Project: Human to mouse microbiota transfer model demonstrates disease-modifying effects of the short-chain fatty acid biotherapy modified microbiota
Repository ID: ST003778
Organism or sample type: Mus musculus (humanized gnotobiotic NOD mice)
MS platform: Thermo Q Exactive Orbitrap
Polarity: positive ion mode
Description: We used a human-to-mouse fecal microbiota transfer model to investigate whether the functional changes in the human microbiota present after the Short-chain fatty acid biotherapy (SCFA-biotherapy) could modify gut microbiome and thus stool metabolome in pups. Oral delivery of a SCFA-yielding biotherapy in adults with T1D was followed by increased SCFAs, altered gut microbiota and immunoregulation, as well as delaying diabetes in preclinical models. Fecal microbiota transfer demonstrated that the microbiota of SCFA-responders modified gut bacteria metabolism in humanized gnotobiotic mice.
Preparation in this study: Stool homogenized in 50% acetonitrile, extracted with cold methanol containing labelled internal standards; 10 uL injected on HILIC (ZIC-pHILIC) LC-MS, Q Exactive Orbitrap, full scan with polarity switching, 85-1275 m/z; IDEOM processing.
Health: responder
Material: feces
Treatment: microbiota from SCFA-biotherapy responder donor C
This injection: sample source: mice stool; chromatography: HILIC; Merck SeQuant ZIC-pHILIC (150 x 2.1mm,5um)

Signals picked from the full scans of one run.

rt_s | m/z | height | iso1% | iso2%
675 | 186.0603 | 7.8e6 | - | -
675 | 219.1345 | 7.5e6 | 10 | -
676 | 184.0645 | 1.6e8 | - | -
676 | 206.0463 | 1.5e7 | 6 | 5
677 | 154.0503 | 2.7e7 | - | -
677 | 128.0709 | 9.4e6 | - | -
678 | 160.0609 | 1.2e7 | - | -
678 | 185.0684 | 7.7e6 | - | -
678 | 260.1131 | 7.0e6 | - | -
679 | 229.1188 | 5.6e6 | - | -
681 | 133.0321 | 8.6e6 | - | -
682 | 216.0985 | 5.7e6 | - | -
683 | 150.0588 | 5.0e7 | 6 | -
684 | 170.0817 | 2.1e7 | 10 | -
684 | 156.0726 | 6.2e6 | - | -
686 | 157.0612 | 7.0e7 | - | -
686 | 302.1356 | 1.3e7 | - | -
689 | 236.1498 | 1.9e7 | 11 | -
689 | 327.1672 | 1.8e7 | 16 | -
689 | 283.1290 | 7.7e6 | - | -
690 | 111.0443 | 5.4e6 | - | -
690 | 294.1199 | 5.3e6 | - | -
692 | 174.0767 | 5.5e6 | - | -
694 | 188.0924 | 2.6e7 | 11 | -
694 | 205.0980 | 1.0e7 | - | -
694 | 186.1131 | 9.5e6 | 10 | 16
694 | 204.1349 | 7.9e6 | 10 | -
695 | 187.1084 | 1.5e7 | 10 | -
696 | 345.1776 | 2.1e7 | 14 | -
696 | 261.1449 | 5.5e6 | - | -
697 | 293.1137 | 7.3e6 | - | -
697 | 258.1817 | 5.0e7 | 13 | 2
697 | 218.1288 | 9.2e6 | - | -
698 | 130.0501 | 1.1e7 | 7 | -
698 | 222.0978 | 7.3e6 | - | -
698 | 295.1656 | 6.4e6 | - | -
699 | 189.1239 | 1.8e8 | 9 | 1
699 | 268.1046 | 1.4e7 | - | -
700 | 244.0798 | 1.1e7 | 9 | -
700 | 206.1027 | 7.2e6 | - | -
